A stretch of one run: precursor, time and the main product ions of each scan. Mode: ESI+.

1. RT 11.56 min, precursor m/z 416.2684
395.752:100 396.257:45 405.262:40 405.762:33 404.757:32 396.755:27 394.252:25 397.251:21 406.259:21 396.003:16

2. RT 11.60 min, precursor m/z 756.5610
756.561:100 184.074:7 502.337:3 185.084:1 754.048:1 753.553:1 117.093:1 512.318:1 530.333:1 754.513:1

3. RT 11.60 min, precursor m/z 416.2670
395.757:100 404.760:85 405.755:27 396.750:22 396.259:19 397.255:19 405.263:19 85.030:18 416.267:14 184.075:14

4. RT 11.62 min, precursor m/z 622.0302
622.030:100 619.370:14 619.440:7 393.967:7 475.993:6 620.376:6 204.981:5 413.978:4 618.913:4 331.953:4

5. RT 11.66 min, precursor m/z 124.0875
124.088:100 97.078:4

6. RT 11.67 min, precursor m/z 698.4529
698.452:100 184.075:85 696.474:21 695.979:16 87.043:11 675.444:7 696.521:5 264.272:4 695.209:4 651.407:4

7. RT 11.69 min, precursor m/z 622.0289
622.030:100 619.369:10 618.411:9 620.374:4 618.913:4 617.914:2 351.959:2 558.009:1 619.549:1 80.950:1

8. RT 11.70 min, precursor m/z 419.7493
184.073:100 361.169:91 189.004:73 166.997:68 229.032:66 223.024:58 161.012:57 358.173:55 169.018:50 363.159:41

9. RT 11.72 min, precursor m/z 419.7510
361.171:100 86.094:66 419.747:66 218.964:63 169.017:53 358.162:53 260.110:51 348.213:51 363.698:49 134.980:47

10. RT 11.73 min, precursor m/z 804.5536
184.074:100 804.549:57 146.983:21 745.486:18 621.489:18 622.490:10 125.000:6 746.471:6 802.665:5 783.579:4

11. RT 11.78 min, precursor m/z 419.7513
184.075:100 229.042:63 358.168:61 361.167:60 232.021:43 363.158:43 174.992:42 237.040:40 281.102:40 417.240:40

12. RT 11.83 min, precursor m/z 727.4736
727.475:100 184.075:33 724.996:14 725.499:11 87.045:6 725.167:3 203.126:3 185.076:3 583.473:3 229.143:2

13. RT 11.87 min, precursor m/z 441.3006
441.301:100 145.023:19 318.162:14 259.052:11 282.103:10 359.034:10 375.823:10 196.973:10 135.010:10 144.989:10

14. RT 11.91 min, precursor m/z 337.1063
337.107:100 279.245:21 184.075:20 251.245:15 320.224:14 192.770:13 109.099:12 335.222:12 170.158:11 225.047:11

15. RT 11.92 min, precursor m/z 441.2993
441.296:100 113.001:21 315.158:21 405.740:12 316.161:11 184.072:9 81.068:9 99.118:7 375.814:7 396.276:7

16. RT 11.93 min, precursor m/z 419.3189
149.024:100 127.146:91 85.100:49 128.151:21 211.846:20 166.030:19 358.178:17 167.034:16 390.038:16 274.122:14

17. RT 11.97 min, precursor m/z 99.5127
97.011:100 88.006:51 79.000:19 85.946:14

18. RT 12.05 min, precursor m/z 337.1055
337.105:100 216.869:13 319.225:12 95.084:10 335.288:10 215.018:10 191.039:9 177.018:8 285.190:8 335.265:8

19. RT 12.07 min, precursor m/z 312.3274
312.324:100 265.252:19 270.282:13 292.260:10 199.167:9 98.023:9 241.277:8 242.212:8 251.272:7 191.183:6

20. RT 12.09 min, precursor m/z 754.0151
184.074:100 754.019:88 87.044:27 733.482:16 611.543:15 733.985:14 146.980:14 751.525:12 709.393:12 734.488:8

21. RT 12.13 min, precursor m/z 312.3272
312.325:100 247.244:13 109.102:11 85.101:7 209.122:7 82.945:7 93.066:7 111.115:7 270.282:7 279.164:7

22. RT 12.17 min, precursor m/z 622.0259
622.027:100 619.373:29 619.255:10 620.374:8 339.288:6 264.273:5 352.948:5 246.919:5 540.035:5 289.931:5

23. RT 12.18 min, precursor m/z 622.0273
622.027:100 619.368:17 620.363:13 540.008:10 455.985:8 331.951:8 272.935:7 559.022:6 620.518:5 618.940:5

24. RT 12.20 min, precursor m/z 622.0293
622.033:100 619.363:31 620.374:8 619.534:5 415.974:5 250.913:5 311.950:5 456.007:4 218.977:4 287.950:4

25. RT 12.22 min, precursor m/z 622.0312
622.031:100 619.365:17 415.970:8 540.004:8 541.003:8 245.937:6 269.939:6 620.371:5 311.944:5 618.866:5

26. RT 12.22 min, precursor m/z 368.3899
368.388:100 184.075:12 144.139:10 366.384:8 366.359:7 218.203:5 245.097:5 338.839:5 144.107:4 149.128:4

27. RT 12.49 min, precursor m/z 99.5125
99.513:100 97.008:47

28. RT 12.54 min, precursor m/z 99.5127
97.010:100 88.006:88 97.088:35 79.999:31 98.005:19

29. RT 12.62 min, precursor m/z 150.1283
150.126:100 132.101:13 84.080:10 122.964:8 80.951:8

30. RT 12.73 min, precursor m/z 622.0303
622.032:100 619.368:38 620.364:14 540.005:10 477.986:6 618.581:6 247.935:5 117.091:5 351.963:5 327.685:4

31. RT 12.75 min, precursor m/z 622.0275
622.035:100 619.373:45 620.376:11 331.949:6 455.982:6 600.995:6 186.126:6 540.002:6 618.598:5 229.994:5

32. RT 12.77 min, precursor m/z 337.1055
337.107:100 335.197:17 98.098:14 335.228:13 231.032:10 266.922:10 279.227:10 247.948:9 321.322:9 293.055:8

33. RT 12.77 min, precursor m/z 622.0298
622.027:100 619.368:80 620.352:21 573.356:17 245.941:13 540.012:13 247.935:12 117.089:11 619.994:9 493.180:8

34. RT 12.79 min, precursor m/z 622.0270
622.032:100 619.375:34 620.362:9 415.979:8 573.360:8 619.309:7 287.945:7 393.969:6 477.983:6 250.909:5

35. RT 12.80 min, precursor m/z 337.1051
337.106:100 335.221:11 226.086:11 227.038:9 116.978:8 283.271:8 107.051:7 142.114:7 165.058:7 163.072:7

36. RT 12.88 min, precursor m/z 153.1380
153.139:100 124.086:11 111.025:10 133.976:7 136.059:6 135.062:6

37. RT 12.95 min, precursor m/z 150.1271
118.071:100 109.077:85 132.098:82 117.059:76 135.099:70 121.031:61 121.958:42

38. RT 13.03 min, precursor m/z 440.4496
440.449:100 244.263:38 226.249:15 241.222:10 245.269:9 227.254:7 184.068:5 355.868:5 169.029:5 145.085:4

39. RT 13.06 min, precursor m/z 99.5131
97.011:100 89.004:21 93.942:15 92.950:12

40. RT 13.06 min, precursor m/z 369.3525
369.349:100 149.131:19 336.246:14 111.117:13 151.145:13 345.756:13 259.245:12 205.198:11 147.120:9 165.139:9

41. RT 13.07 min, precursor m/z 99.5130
97.009:100 98.010:91 82.940:36

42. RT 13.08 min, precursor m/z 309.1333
309.133:100 105.050:11 140.066:11 153.087:9 190.899:9 80.947:9 289.077:8 176.960:8 300.001:8 256.860:7

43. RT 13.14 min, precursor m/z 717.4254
497.279:100 717.427:84 498.280:28 657.496:20 87.043:17 577.495:16 229.141:16 715.592:15 184.074:14 715.419:14

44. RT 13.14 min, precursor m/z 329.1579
329.158:100 263.890:45 286.912:34 265.888:24 264.016:16 262.897:13 281.860:13 283.900:13 135.011:12 227.066:12

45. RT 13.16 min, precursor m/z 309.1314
309.130:100 268.302:14 105.069:12 82.942:11 135.972:11 80.948:9 154.049:9 268.082:8 90.976:7 140.905:7

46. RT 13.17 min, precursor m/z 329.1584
329.157:100 245.890:13 264.881:13 286.916:13 247.874:12 174.990:9 263.892:9 286.301:9 244.737:9 253.905:8

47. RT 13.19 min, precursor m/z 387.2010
387.198:100 385.264:29 80.944:11 276.183:10 280.262:7 349.797:7 181.968:7 363.793:6 341.162:6 276.050:6

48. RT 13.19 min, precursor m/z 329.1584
263.887:100 262.892:56 158.993:47 327.219:47 235.901:43 258.899:42 281.890:36 265.885:33 283.896:30 305.874:30

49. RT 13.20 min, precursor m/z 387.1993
387.198:100 385.261:71 80.947:17 339.348:13 158.988:11 356.826:10 190.901:10 353.281:8 342.776:7 344.814:7

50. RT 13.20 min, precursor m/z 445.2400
445.243:100 443.299:19 360.809:10 204.153:8 443.268:8 82.944:7 190.897:6 162.908:6 357.202:6 209.083:6

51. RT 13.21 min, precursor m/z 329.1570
329.158:100 283.154:42 240.874:27 263.896:26 162.908:25 235.898:21 90.976:20 310.314:20 264.894:14 285.115:14

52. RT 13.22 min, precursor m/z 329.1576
329.160:100 281.900:32 263.896:19 327.248:18 262.895:16 162.906:13 283.143:12 218.078:11 163.004:11 254.913:11

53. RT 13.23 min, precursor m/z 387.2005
387.199:100 385.253:58 385.286:26 342.209:15 344.332:14 345.721:11 341.196:11 283.161:10 374.101:10 346.859:10

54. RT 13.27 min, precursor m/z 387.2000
385.253:100 387.200:82 190.903:33 341.197:12 283.149:12 184.887:11 339.348:11 335.865:10 156.996:9 216.921:8

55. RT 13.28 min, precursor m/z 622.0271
622.032:100 619.363:29 620.374:19 573.358:12 245.933:10 619.443:9 540.007:8 618.408:7 190.903:6 267.948:6

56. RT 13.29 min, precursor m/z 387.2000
387.201:100 385.257:49 80.949:14 385.196:10 283.147:7 135.003:6 319.978:6 111.115:6 284.814:6 135.992:6

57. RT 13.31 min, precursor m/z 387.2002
387.200:100 385.253:82 184.894:14 80.947:11 226.949:11 122.060:10 384.710:9 121.061:8 339.333:8 119.086:7

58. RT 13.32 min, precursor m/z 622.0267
622.032:100 619.369:61 620.373:22 331.957:9 117.090:9 87.044:7 618.414:6 619.299:6 308.948:5 618.480:5

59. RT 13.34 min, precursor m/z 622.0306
622.033:100 619.365:78 620.365:25 573.363:12 540.006:12 87.044:11 287.186:9 184.062:9 569.312:8 413.975:8

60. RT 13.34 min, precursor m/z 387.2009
387.200:100 385.258:37 385.218:16 341.196:13 80.948:11 339.341:9 81.074:9 96.923:6 87.036:6 385.075:5

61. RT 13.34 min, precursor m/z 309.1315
309.130:100 82.947:20 140.960:18 184.892:15 149.050:12 307.143:12 175.132:11 266.986:11 307.218:11 137.048:11

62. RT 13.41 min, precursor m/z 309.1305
309.131:100 307.180:14 268.302:11 140.961:10 140.899:9 90.969:8 269.005:8 293.177:7 265.020:7 127.975:7

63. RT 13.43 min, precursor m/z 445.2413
445.240:100 443.338:23 443.298:14 399.233:12 135.009:10 105.071:8 333.810:8 242.845:7 247.821:7 93.071:7

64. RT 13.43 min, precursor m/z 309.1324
309.134:100 80.949:38 87.046:33 307.222:23 305.829:18 301.892:14 135.115:11 140.902:11 141.001:10 193.992:10

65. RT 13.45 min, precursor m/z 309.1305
309.131:100 82.944:28 80.949:23 80.929:11 162.969:10 242.995:10 307.180:8 83.057:8 244.032:8 266.973:7

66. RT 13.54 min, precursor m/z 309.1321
309.132:100 90.981:14 82.945:12 307.136:10 263.016:8 140.903:8 142.900:7 307.189:7 252.986:7 155.995:6

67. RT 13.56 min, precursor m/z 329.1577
329.157:100 263.888:26 281.902:16 286.913:14 283.149:12 240.872:11 262.902:11 233.898:10 158.964:10 282.902:7

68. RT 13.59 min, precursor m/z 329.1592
329.160:100 281.902:27 263.897:17 180.914:12 283.148:10 230.884:10 271.146:9 158.959:8 296.195:7 286.117:7

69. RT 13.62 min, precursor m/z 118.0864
118.087:100 85.042:9

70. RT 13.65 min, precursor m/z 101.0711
101.071:100 98.010:17

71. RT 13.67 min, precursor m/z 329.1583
329.155:100 212.881:20 281.901:20 263.891:17 265.891:14 305.968:12 259.894:9 118.963:9 149.063:8 217.885:8

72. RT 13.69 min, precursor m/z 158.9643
90.977:100 158.966:6

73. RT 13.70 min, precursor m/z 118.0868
118.085:100 94.943:12 106.014:10

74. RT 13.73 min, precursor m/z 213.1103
213.109:100 130.086:25 131.086:9 170.194:8

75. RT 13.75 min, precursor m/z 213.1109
213.109:100 130.086:36 149.133:7 151.940:5

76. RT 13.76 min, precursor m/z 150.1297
150.127:100 80.947:14 132.111:7 91.048:5 135.095:5 133.073:4

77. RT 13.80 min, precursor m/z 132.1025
132.104:100 97.009:78 86.094:53 109.020:38 121.964:26 90.003:21 112.009:20 113.856:20 120.027:20 88.005:18

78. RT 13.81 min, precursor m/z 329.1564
329.159:100 90.977:23 286.908:19 230.894:16 235.895:15 302.833:14 327.168:14 281.904:13 162.997:10 327.223:10

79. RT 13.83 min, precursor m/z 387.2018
387.204:100 385.254:39 341.195:9 385.292:9 80.949:9 265.252:6 384.706:4 296.196:4 385.331:3 339.345:3

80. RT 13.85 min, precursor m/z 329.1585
329.157:100 263.891:28 281.901:17 160.987:12 230.891:10 158.963:9 218.926:9 259.918:9 287.008:9 121.947:8

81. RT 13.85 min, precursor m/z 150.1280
150.130:100 80.947:43 82.944:12 91.052:8 124.094:8 123.973:6 116.971:6

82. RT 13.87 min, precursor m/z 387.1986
387.199:100 385.254:58 341.194:35 80.948:31 90.974:16 385.198:11 216.875:8 265.247:8 342.708:8 216.925:7

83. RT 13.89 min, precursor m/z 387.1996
387.201:100 385.257:66 80.947:13 216.924:10 247.080:7 229.870:6 325.949:5 385.179:5 259.110:5 380.948:5

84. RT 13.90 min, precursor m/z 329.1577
329.156:100 279.900:26 90.973:26 281.901:23 235.894:21 263.890:20 178.970:11 230.891:11 283.155:11 123.008:11

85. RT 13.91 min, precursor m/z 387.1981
387.199:100 385.255:42 341.199:18 88.077:7 90.975:6 242.008:6 80.946:4 82.943:4 342.770:4 181.030:4

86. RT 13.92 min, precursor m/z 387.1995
387.202:100 385.253:31 80.948:7 341.199:7 126.045:5 273.013:4 216.928:4 128.951:4 169.004:4 231.014:4

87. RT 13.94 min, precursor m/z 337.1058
337.105:100 335.223:17 230.074:17 193.089:12 290.246:11 136.045:9 270.982:8 325.754:8 119.938:7 190.905:7

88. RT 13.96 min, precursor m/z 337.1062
337.104:100 140.072:11 190.902:8 193.007:8 325.759:8 326.203:7 196.865:7 268.962:7 293.138:7 302.094:7

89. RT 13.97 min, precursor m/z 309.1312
309.133:100 82.942:27 193.053:15 165.170:13 307.229:12 212.208:11 209.112:11 250.257:9 80.948:9 177.128:8

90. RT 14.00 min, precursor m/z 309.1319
309.135:100 140.904:21 256.813:15 269.000:13 80.949:12 82.944:12 307.268:12 87.045:11 282.827:8 138.905:7

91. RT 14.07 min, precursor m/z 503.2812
503.284:100 457.275:16 501.336:11 333.014:8 458.282:8 206.888:7 107.959:7 294.018:6 456.981:6 399.235:5

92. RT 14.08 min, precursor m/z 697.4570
639.495:100 697.457:90 80.948:52 640.497:35 287.186:16 695.453:13 396.262:11 81.032:10 305.949:9 548.135:9

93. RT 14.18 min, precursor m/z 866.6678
866.669:100 864.580:10 863.613:6 639.493:4 864.516:4 559.516:3 840.915:3 486.781:2 668.583:2 863.480:2

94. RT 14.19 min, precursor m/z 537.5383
282.280:100 537.536:59 283.285:24 299.308:16 281.299:12 310.316:4 300.316:2 254.254:2 284.285:2 136.902:2

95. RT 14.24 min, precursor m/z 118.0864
118.088:100 76.934:9

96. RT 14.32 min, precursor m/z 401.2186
352.676:100 399.238:54 353.680:47 399.310:32 389.698:26 399.270:20 184.018:13 344.667:13 390.735:11 353.183:11

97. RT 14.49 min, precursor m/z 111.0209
97.010:100 106.015:46 88.005:33 111.023:20 100.013:17 98.009:14 107.011:13 106.135:7

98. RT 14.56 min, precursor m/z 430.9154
226.951:100 429.282:32 158.966:30 90.975:19 294.937:18 428.305:18 216.925:12 429.252:11 244.837:9 231.041:8

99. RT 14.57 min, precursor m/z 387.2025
387.203:100 385.257:97 82.944:16 326.714:12 274.990:11 208.151:10 320.853:10 216.920:10 341.189:10 83.086:9

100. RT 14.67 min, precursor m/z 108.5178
98.015:100 97.008:74 96.011:48 106.015:40 87.006:22 93.010:17 100.018:17 88.006:14 104.976:12 105.118:12

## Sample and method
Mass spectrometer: maXis
Study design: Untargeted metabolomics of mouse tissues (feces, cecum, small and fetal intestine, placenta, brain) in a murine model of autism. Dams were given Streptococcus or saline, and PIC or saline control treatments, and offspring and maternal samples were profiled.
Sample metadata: run type: pooled QC
Data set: CalTech murine model autism study
